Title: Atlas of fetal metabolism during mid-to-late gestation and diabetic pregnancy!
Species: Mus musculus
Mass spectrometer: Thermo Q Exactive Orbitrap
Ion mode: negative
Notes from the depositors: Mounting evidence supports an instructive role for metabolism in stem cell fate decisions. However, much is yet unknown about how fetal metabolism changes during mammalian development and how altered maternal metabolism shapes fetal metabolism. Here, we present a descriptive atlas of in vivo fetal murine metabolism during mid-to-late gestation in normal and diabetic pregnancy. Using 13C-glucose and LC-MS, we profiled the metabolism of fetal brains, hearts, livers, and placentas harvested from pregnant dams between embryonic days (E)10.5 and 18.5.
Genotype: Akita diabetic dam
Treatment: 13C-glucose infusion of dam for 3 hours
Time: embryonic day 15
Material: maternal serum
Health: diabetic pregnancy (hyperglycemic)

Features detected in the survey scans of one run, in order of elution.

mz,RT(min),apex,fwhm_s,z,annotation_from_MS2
195.050,6.98,2.8e7,31,1,
198.060,6.98,1.9e6,28,1,
201.070,6.98,1.7e6,28,-,
246.056,6.98,1.2e6,37,1,
119.033,6.98,1.2e6,13,-,
94.923,6.98,6.3e5,34,-,
165.039,7.02,2.0e6,28,1,
214.998,7.02,1.5e6,40,1,
215.042,7.02,1.2e6,40,1,
381.070,7.02,1.0e6,25,1,
92.926,7.02,7.9e5,34,-,
190.031,7.02,6.1e5,25,2,
215.031,7.07,1.7e8,40,1,
221.052,7.07,4.2e7,40,-,
223.049,7.07,1.4e7,37,-,
218.041,7.07,9.8e6,40,-,
154.061,7.07,8.0e6,34,1,
219.035,7.07,4.0e6,40,-,
220.048,7.07,3.5e6,40,-,
220.039,7.07,3.1e6,40,1,
383.098,7.07,1.5e6,25,1,
222.045,7.07,1.2e6,37,-,
118.040,7.13,1.6e6,15,-,
215.021,7.13,1.3e6,40,-,
214.947,7.17,1.4e6,43,1,
74.022,7.17,1.3e6,15,-,
215.112,7.17,1.2e6,15,1,
181.964,7.17,7.4e5,19,-,
85.028,7.17,7.4e5,15,-,
219.044,7.23,1.6e6,49,-,
215.045,7.23,5.4e5,21,-,
89.023,7.28,1.7e7,12,1,
249.021,7.28,2.4e6,24,1,
215.116,7.28,1.6e6,30,1,
271.003,7.28,1.0e6,30,-,
71.012,7.33,5.7e6,33,1,
130.061,7.33,2.4e6,27,1,
87.007,7.33,8.8e5,36,1,
215.040,7.33,8.4e5,43,-,
95.012,7.33,8.0e5,33,1,
316.144,7.33,5.1e5,27,-,
113.023,7.38,1.1e7,21,1,
101.023,7.38,8.3e6,36,1,
119.033,7.38,7.4e6,33,1,
185.075,7.38,7.1e6,33,-,
161.044,7.38,5.5e6,33,1,
92.033,7.38,4.8e6,33,-,
143.033,7.38,3.9e6,33,1,
88.039,7.38,2.5e6,33,1,
310.124,7.38,2.4e6,24,1,
105.036,7.38,2.0e6,33,-,
131.033,7.38,1.9e6,33,1,
123.047,7.38,1.7e6,33,-,
74.022,7.38,1.6e6,12,-,
182.065,7.38,1.5e6,33,1,
167.064,7.38,1.3e6,36,-,
85.028,7.38,1.1e6,24,-,
214.994,7.38,9.4e5,24,-,
149.053,7.38,9.4e5,33,-,
307.113,7.38,5.8e5,33,1,
179.055,7.43,2.7e7,33,1,
89.023,7.43,1.8e7,24,1,
359.118,7.43,8.2e6,30,1,
365.138,7.43,4.2e6,30,1,
118.040,7.43,2.7e6,27,-,
149.044,7.43,1.3e6,33,1,
362.128,7.43,1.2e6,27,1,
215.112,7.43,6.6e5,12,-,
184.071,7.43,6.3e5,30,-,
364.135,7.43,5.4e5,27,-,
123.969,7.48,1.0e6,21,-,
123.992,7.48,1.0e6,18,-,
346.054,7.48,6.8e5,24,1,
124.006,7.53,1.0e8,24,1,
145.060,7.53,5.0e7,21,1,
325.124,7.53,1.8e7,18,1,
304.070,7.53,1.2e7,21,1,
367.103,7.53,6.4e6,39,1,
331.144,7.53,4.4e6,18,1,
373.124,7.53,2.9e6,39,1,
310.090,7.53,2.9e6,21,-,
125.009,7.53,2.2e6,24,-,
202.071,7.53,1.3e6,24,1,
292.057,7.53,8.9e5,18,1,
370.113,7.53,8.8e5,39,1,
148.070,7.53,7.7e5,24,-,
307.080,7.53,7.7e5,21,1,
125.005,7.53,7.4e5,21,-,
79.955,7.53,7.1e5,21,-,
372.129,7.53,6.0e5,42,-,
313.111,7.53,5.7e5,18,1,
131.045,7.58,3.4e6,15,1,
328.134,7.58,1.7e6,18,1,
366.107,7.58,1.7e6,39,-,
311.108,7.58,1.3e6,15,1,
127.050,7.58,1.3e6,21,1,
124.020,7.58,1.2e6,12,-,
547.166,7.58,1.1e6,18,1,
124.042,7.58,1.0e6,30,-,
123.990,7.58,8.3e5,21,-,
553.186,7.58,8.3e5,18,1,
165.018,7.58,7.1e5,39,-,
128.034,7.58,6.7e5,30,1,
330.141,7.58,5.5e5,18,-,
145.079,7.58,5.1e5,12,-,
215.066,7.63,2.0e7,12,1,
132.029,7.63,1.2e7,12,1,
395.129,7.63,1.9e6,12,1,
365.119,7.63,1.0e6,15,-,
175.071,7.63,7.2e5,15,-,
247.092,7.68,1.5e7,12,1,
188.055,7.68,1.1e7,18,1,
286.059,7.68,9.3e6,12,1,
263.008,7.68,4.4e6,12,-,
305.098,7.68,1.7e6,12,-,
164.509,7.68,1.4e6,27,-,
290.098,7.68,8.3e5,9,-,
475.097,7.73,1.6e6,15,1,
245.011,7.73,1.5e6,21,1,
512.101,7.73,1.2e6,15,1,
275.022,7.73,1.1e6,21,1,
419.060,7.73,9.5e5,12,-,
291.096,7.73,8.8e5,30,-,
291.082,7.78,1.7e8,30,1,
509.091,7.78,1.2e7,15,1,
515.111,7.78,2.5e6,15,1,
584.078,7.78,7.0e5,12,-,
494.047,7.83,2.7e6,18,2,
989.102,7.83,8.4e5,18,1,
164.034,7.83,8.3e5,9,2,
659.567,7.83,5.7e5,21,-,
329.055,7.83,5.1e5,28,-,
824.084,7.83,5.1e5,15,1,
329.029,7.88,2.2e8,21,1,
164.010,7.88,1.3e8,21,2,
659.065,7.88,7.7e6,18,1,
721.065,7.88,6.1e6,21,1,
333.022,7.88,4.3e6,21,1,
166.006,7.88,2.8e6,21,2,
145.036,7.88,9.8e5,27,-,
290.951,7.88,9.1e5,30,1,
165.008,7.88,7.5e5,21,2,
351.011,7.88,6.1e5,24,-,
621.118,7.88,6.1e5,21,1,
82.257,7.88,5.2e5,21,-,
486.058,7.92,1.7e6,18,2,
329.191,7.92,1.1e6,28,1,
164.067,7.92,8.9e5,30,-,
651.076,7.92,8.8e5,18,2,
291.217,7.92,8.2e5,28,1,
163.955,7.92,7.0e5,27,2,
973.124,7.92,5.9e5,15,1,
329.003,7.92,5.1e5,21,-,
146.044,7.92,5.1e5,30,1,
156.021,7.98,3.2e7,24,2,
643.088,7.98,6.9e6,18,1,
157.020,7.98,3.9e6,24,2,
329.090,7.98,1.3e6,15,1,
497.042,7.98,1.2e6,24,1,
164.031,7.98,1.0e6,15,2,
291.134,7.98,1.0e6,21,-,
705.088,7.98,8.1e5,18,1,
312.990,7.98,6.3e5,21,1,
496.042,7.98,6.1e5,27,-,
104.034,7.98,5.7e5,27,-,
478.070,7.98,5.5e5,21,2,
313.071,7.98,5.1e5,21,-,
313.052,8.03,8.0e7,24,1,
627.110,8.08,1.8e6,21,1,
313.201,8.08,5.3e5,28,-,
174.039,8.13,6.7e5,25,-,
313.110,8.13,5.8e5,21,1,
343.993,8.18,6.9e6,25,1,
159.028,8.18,2.0e6,25,1,
174.087,8.18,1.9e6,28,1,
131.081,8.18,6.1e5,28,-,
352.995,8.23,3.1e6,22,1,
356.991,8.23,1.1e6,22,1,
175.993,8.23,8.5e5,22,-,
351.996,8.23,6.3e5,25,-,
315.040,8.29,7.1e6,44,1,
171.005,8.29,6.8e5,25,1,
347.999,8.34,2.4e6,22,-,
215.066,8.34,1.1e6,25,-,
173.495,8.34,5.6e5,22,2,
274.104,8.34,5.2e5,25,1,
233.077,8.39,2.3e6,25,1,
347.002,8.39,2.2e6,22,-,
348.996,8.39,7.6e5,25,1,
172.996,8.39,5.4e5,22,-,
191.018,8.49,5.5e6,32,1,
147.028,8.49,4.8e6,29,1,
129.018,8.49,2.4e6,32,1,
209.029,8.49,2.2e6,32,1,
401.056,8.49,6.4e5,22,1,
117.018,8.55,9.9e5,26,1,
94.979,8.60,2.0e6,183,-,
160.024,8.66,6.4e5,20,1,
145.013,8.77,1.0e7,23,1,
101.023,8.77,2.3e6,23,1,
254.912,8.88,7.0e5,36,-,
103.002,8.88,5.3e5,23,1,
194.945,8.99,1.0e7,26,1,
292.922,8.99,5.5e6,26,1,
176.934,8.99,2.3e6,26,-,
390.899,8.99,1.0e6,26,-,
412.880,8.99,6.4e5,29,-,
179.055,8.99,6.3e5,29,1,
78.957,9.04,1.6e6,19,-,
512.820,9.04,7.4e5,26,1,
133.013,9.10,3.2e7,19,1,
96.968,9.10,1.8e7,16,1,
190.034,9.10,6.7e6,25,1,
288.012,9.10,1.2e6,22,1,
136.023,9.10,1.0e6,22,1,
385.988,9.10,5.9e5,22,1,
115.002,9.15,2.1e6,22,1,
505.986,9.15,8.6e5,22,1,
411.028,9.26,5.1e5,36,1,
135.028,9.36,1.4e6,27,1,
207.013,9.36,8.7e5,24,1,
389.058,9.41,1.0e7,24,1,
425.078,9.41,5.5e5,21,-,
329.028,9.46,2.9e6,32,1,
353.009,9.46,2.4e6,24,1,
176.000,9.46,1.3e6,24,-,
86.023,9.46,5.8e5,15,-,
101.047,9.51,1.6e6,9,-,
627.088,9.51,1.2e6,24,1,
621.118,9.51,1.1e6,28,-,
100.038,9.51,6.7e5,15,-,
291.099,9.56,1.3e7,28,-,
291.132,9.56,7.9e6,28,-,
291.104,9.56,5.8e6,28,-,
145.017,9.56,2.5e6,15,-,
164.010,9.56,2.1e6,35,2,
144.989,9.56,1.9e6,12,-,
145.054,9.56,1.8e6,12,-,
277.067,9.56,9.9e5,25,-,
343.994,9.56,8.9e5,51,-,
215.066,9.56,7.2e5,35,-,
145.013,9.56,5.5e5,15,-,
291.216,9.61,7.1e6,26,-,
114.054,9.61,2.6e6,14,-,
145.042,9.61,1.4e6,28,-,
145.030,9.61,1.3e6,14,-,
231.061,9.61,9.6e5,28,-,
145.044,9.61,7.0e5,28,-,
123.027,9.61,5.7e5,14,-,
145.036,9.65,2.4e8,21,1,
290.950,9.65,1.2e7,28,1,
291.140,9.65,9.0e6,23,1,
116.034,9.65,1.2e6,32,-,
158.044,9.65,8.7e5,32,-,
123.006,9.65,6.6e5,32,-,
185.055,9.65,6.0e5,25,-,
159.112,9.65,5.7e5,28,-,
91.242,9.65,5.5e5,28,-,
291.082,9.70,1.5e9,32,1,
583.171,9.70,8.5e7,25,1,C20H31N4O16-
123.042,9.70,5.8e7,28,-,
145.538,9.70,2.6e7,28,1,
143.081,9.70,9.1e6,28,1,
187.071,9.70,6.1e6,28,1,
203.066,9.70,5.7e6,28,1,
123.543,9.70,5.4e6,28,-,
72.771,9.70,4.1e6,32,-,
145.018,9.70,2.8e6,17,-,
144.990,9.70,2.7e6,28,-,
272.064,9.70,2.3e6,32,-,
247.092,9.70,2.2e6,32,1,
273.072,9.70,2.1e6,35,1,
201.087,9.70,1.5e6,25,-,
173.092,9.70,1.5e6,32,-,
132.029,9.70,1.0e6,28,-,
86.023,9.70,9.2e5,20,-,
100.039,9.70,8.4e5,23,-,
173.055,9.70,8.0e5,25,-,
157.096,9.70,6.5e5,28,-,
102.018,9.70,5.8e5,25,-,
291.070,9.75,2.2e7,14,-,
291.066,9.75,1.3e7,26,1,
291.210,9.75,6.1e6,29,-,
291.061,9.75,5.5e6,20,-,
145.055,9.75,2.5e6,14,-,
88.038,9.75,1.0e6,35,-,
720.052,9.75,9.2e5,32,1,
157.060,9.75,7.6e5,28,-,
583.125,9.75,6.6e5,17,-,
123.056,9.75,5.9e5,35,-,
291.050,9.79,3.3e6,32,-,
291.151,9.79,3.0e6,32,1,
290.957,9.79,1.7e6,17,-,
291.041,9.79,1.5e6,23,-,
292.220,9.79,7.4e5,28,-,
145.060,9.79,7.2e5,28,-,
145.049,9.79,5.9e5,14,-,
145.026,9.79,5.9e5,11,-,
291.034,9.84,4.0e6,32,1,
291.119,9.84,3.1e6,11,-,
291.015,9.84,2.6e6,32,-,
427.963,9.84,1.7e6,51,1,
145.025,9.84,5.9e5,32,-,
124.043,9.84,5.8e5,35,-,
313.064,9.89,1.2e6,51,-,
222.483,9.89,6.4e5,38,-,
254.981,10.10,2.0e6,29,1,
605.154,10.10,8.4e5,25,1,C20H30N4NaO16-
88.986,10.10,7.5e5,29,-,
389.049,10.20,3.0e7,13,1,
194.926,10.31,2.2e7,26,1,
96.958,10.31,1.5e7,22,-,
98.954,10.31,8.4e5,26,-,
173.008,10.47,4.5e6,26,1,
129.018,10.47,1.4e6,26,1,
216.908,10.53,1.7e6,29,-,
288.986,10.63,2.0e6,13,1,
362.918,10.63,5.2e5,16,1,
191.018,10.69,6.3e7,26,1,
111.007,10.69,2.0e6,26,1,
310.968,10.69,6.9e5,16,1,
294.992,10.69,5.5e5,26,1,
194.028,10.74,1.3e6,26,1,
264.951,10.80,2.0e6,33,1,
405.027,10.80,5.7e5,27,1,
213.000,10.91,5.9e5,34,1,
94.979,11.43,1.5e6,43,-,
166.053,11.73,1.0e6,132,-,
94.979,11.97,1.5e6,34,-,
145.097,12.02,6.0e6,34,1,
116.927,12.02,5.9e5,61,-,
185.089,12.02,5.1e5,34,1,
94.979,12.41,1.4e6,13,-,
173.103,12.52,5.6e6,37,1,
195.085,12.58,8.0e5,40,1,
94.979,12.64,1.5e6,86,-,
166.053,13.44,1.0e6,96,-,
238.891,13.85,7.8e5,35,-,
94.979,14.14,1.5e6,32,-,
166.053,14.61,1.1e6,53,-,
94.979,14.73,1.6e6,71,-,
172.956,14.79,7.5e5,127,-,
166.053,14.91,1.1e6,91,-,
94.979,15.50,1.6e6,70,-,
94.991,15.85,5.1e5,42,-,
100.984,15.97,1.4e6,45,-,
824.722,16.31,8.0e5,27,1,
718.758,16.31,5.6e5,24,1,
122.951,16.42,7.3e5,14,-,
122.980,16.42,6.3e5,17,-,
188.938,16.48,5.7e7,23,1,
228.931,16.48,4.6e7,20,1,
294.902,16.48,2.3e7,20,1,
334.895,16.48,1.7e7,17,1,
206.948,16.48,1.5e7,20,1,
162.958,16.48,1.4e7,23,1,
140.976,16.48,1.4e7,23,1,
400.866,16.48,1.4e7,20,1,
312.913,16.48,6.5e6,20,1,
272.921,16.48,4.5e6,20,1,
440.858,16.48,4.0e6,17,1,
171.959,16.48,3.7e6,23,1,
347.884,16.48,3.1e6,17,1,
506.829,16.48,2.4e6,20,1,
367.880,16.48,2.4e6,24,1,
612.793,16.48,1.9e6,24,1,
145.982,16.48,1.6e6,23,-,
277.923,16.48,1.4e6,20,-,
268.923,16.48,1.1e6,20,-,
96.987,16.48,1.1e6,17,-,
484.848,16.48,1.0e6,17,-,
378.884,16.48,9.8e5,20,-,
546.822,16.48,9.6e5,13,1,
356.902,16.48,6.5e5,20,-,
246.941,16.48,5.7e5,20,-,
122.931,16.48,5.4e5,17,-,
123.003,16.48,5.2e5,23,-,
122.966,16.54,6.0e7,23,1,
100.984,16.54,3.9e7,33,1,
166.956,16.54,2.2e7,23,1,
184.966,16.54,1.4e7,23,1,
144.974,16.54,6.9e6,60,1,
375.867,16.54,1.1e6,13,-,
408.853,16.54,9.9e5,13,-,
80.010,16.54,9.3e5,33,-,
237.931,16.54,8.1e5,20,-,
100.000,16.54,6.7e5,50,-,
350.868,16.59,6.5e6,16,1,
416.840,16.59,5.9e6,13,1,
456.832,16.59,1.9e6,13,-,
355.871,16.59,1.3e6,16,-,
522.803,16.59,1.2e6,13,-,
628.767,16.59,7.5e5,13,-,
500.822,16.59,7.3e5,13,-,
122.952,16.59,6.9e5,16,-,
394.858,16.59,6.8e5,16,-,
363.858,16.59,6.2e5,13,-,
562.796,16.59,5.8e5,16,-,
82.973,16.59,5.4e5,43,-,
122.929,16.59,5.2e5,27,-,
